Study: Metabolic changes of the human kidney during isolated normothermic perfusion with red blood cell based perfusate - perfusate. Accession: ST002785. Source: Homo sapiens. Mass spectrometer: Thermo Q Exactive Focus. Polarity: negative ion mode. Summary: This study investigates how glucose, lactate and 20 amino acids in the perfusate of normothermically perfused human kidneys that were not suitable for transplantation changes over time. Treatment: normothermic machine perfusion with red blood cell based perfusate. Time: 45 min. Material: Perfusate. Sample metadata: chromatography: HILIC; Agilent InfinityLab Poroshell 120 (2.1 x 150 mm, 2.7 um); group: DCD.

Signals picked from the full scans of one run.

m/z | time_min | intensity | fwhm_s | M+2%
243.134 | 1.71 | 4.0e4 | 17 | -
488.123 | 1.71 | 3.0e4 | 7 | -
254.015 | 1.71 | 4.3e4 | 9 | -
136.863 | 1.72 | 1.8e5 | 19 | -
190.859 | 1.72 | 1.2e5 | 7 | -
192.856 | 1.72 | 8.0e4 | 7 | -
223.020 | 1.72 | 5.9e4 | 15 | -
226.996 | 1.72 | 4.6e4 | 8 | -
208.934 | 1.72 | 4.1e4 | 7 | -
125.900 | 1.73 | 7.5e4 | 6 | -
344.036 | 1.73 | 6.1e4 | 7 | -
247.892 | 1.73 | 3.4e4 | 6 | -
169.833 | 1.74 | 2.1e5 | 7 | -
245.894 | 1.74 | 2.1e5 | 6 | -
167.836 | 1.74 | 1.5e5 | 9 | -
143.868 | 1.74 | 5.0e4 | 7 | -
292.114 | 1.74 | 3.0e4 | 17 | -
218.876 | 1.75 | 2.6e5 | 6 | -
193.853 | 1.75 | 2.2e5 | 6 | -
163.840 | 1.75 | 1.4e5 | 10 | -
165.837 | 1.75 | 1.4e5 | 10 | -
171.831 | 1.75 | 1.1e5 | 7 | -
220.872 | 1.75 | 7.1e4 | 5 | -
195.850 | 1.75 | 4.1e4 | 7 | -
119.000 | 1.75 | 3.3e4 | 23 | -
213.783 | 1.75 | 3.0e4 | 7 | -
229.119 | 1.77 | 6.6e4 | 13 | -
235.808 | 1.77 | 3.9e4 | 9 | -
157.976 | 1.78 | 4.0e4 | 26 | -
233.810 | 1.78 | 3.9e4 | 9 | -
137.891 | 1.79 | 2.5e5 | 11 | -
178.843 | 1.79 | 7.7e4 | 14 | -
208.789 | 1.79 | 3.3e4 | 10 | -
206.791 | 1.79 | 3.0e4 | 10 | -
155.865 | 1.80 | 4.1e4 | 9 | -
208.921 | 1.81 | 5.8e4 | 9 | -
333.130 | 1.82 | 3.0e4 | 9 | -
138.890 | 1.82 | 6.0e4 | 10 | -
194.093 | 1.84 | 4.9e4 | 26 | -
131.061 | 1.84 | 3.7e4 | 11 | -
134.080 | 1.84 | 3.4e4 | 10 | -
180.841 | 1.84 | 7.9e4 | 14 | -
153.868 | 1.84 | 6.5e4 | 9 | -
180.077 | 1.84 | 4.9e4 | 12 | -
191.107 | 1.84 | 3.5e4 | 29 | -
192.077 | 1.85 | 4.5e4 | 11 | -
207.088 | 1.85 | 3.2e4 | 14 | -
210.088 | 1.85 | 1.3e5 | 13 | -
125.900 | 1.85 | 3.6e4 | 3 | -
235.119 | 1.86 | 5.0e4 | 16 | -
204.924 | 1.86 | 3.3e4 | 7 | -
349.073 | 1.89 | 2.5e5 | 8 | -
362.040 | 1.89 | 1.3e5 | 8 | -
165.894 | 1.89 | 8.0e4 | 9 | -
177.905 | 1.89 | 7.2e4 | 15 | -
407.032 | 1.89 | 6.5e4 | 11 | -
319.151 | 1.89 | 4.8e4 | 10 | -
150.111 | 1.89 | 3.4e4 | 10 | -
209.129 | 1.89 | 3.0e4 | 8 | -
409.028 | 1.89 | 3.0e4 | 9 | -
163.896 | 1.89 | 8.2e4 | 8 | -
217.853 | 1.89 | 4.9e4 | 7 | -
179.902 | 1.89 | 4.6e4 | 14 | -
287.080 | 1.89 | 2.9e4 | 2 | -
398.970 | 1.90 | 5.5e4 | 9 | -
176.983 | 1.90 | 1.3e5 | 6 | -
151.043 | 1.90 | 1.3e5 | 17 | -
336.070 | 1.90 | 8.6e4 | 9 | -
152.939 | 1.90 | 7.4e4 | 10 | -
232.978 | 1.90 | 6.3e4 | 6 | -
173.957 | 1.90 | 4.9e4 | 7 | -
243.084 | 1.90 | 4.3e4 | 6 | -
364.055 | 1.90 | 3.6e4 | 5 | -
338.067 | 1.90 | 3.6e4 | 5 | -
357.936 | 1.90 | 3.2e4 | 10 | -
201.905 | 1.91 | 7.6e4 | 13 | -
154.947 | 1.91 | 6.5e4 | 8 | -
186.973 | 1.91 | 6.2e4 | 4 | -
220.976 | 1.91 | 3.0e4 | 4 | -
100.933 | 1.92 | 1.7e5 | 9 | -
113.926 | 1.92 | 8.7e4 | 10 | -
118.969 | 1.92 | 7.0e4 | 12 | -
117.919 | 1.92 | 6.6e4 | 11 | -
128.949 | 1.93 | 8.5e4 | 8 | -
135.047 | 1.93 | 6.4e4 | 6 | -
223.019 | 1.93 | 5.7e4 | 5 | -
159.050 | 1.93 | 4.3e4 | 7 | -
143.063 | 1.93 | 3.6e4 | 6 | -
241.106 | 1.93 | 2.6e5 | 6 | -
131.944 | 1.93 | 1.7e5 | 11 | -
136.991 | 1.94 | 5.5e4 | 7 | -
287.081 | 1.94 | 4.9e4 | 8 | -
250.144 | 1.94 | 4.6e4 | 29 | -
133.923 | 1.94 | 3.4e4 | 7 | -
116.972 | 1.95 | 2.0e5 | 12 | -
120.035 | 1.95 | 1.3e5 | 9 | -
239.128 | 1.95 | 9.7e4 | 7 | -
249.099 | 1.95 | 6.6e4 | 7 | -
99.925 | 1.95 | 5.1e4 | 10 | -
185.048 | 1.95 | 4.8e4 | 7 | -
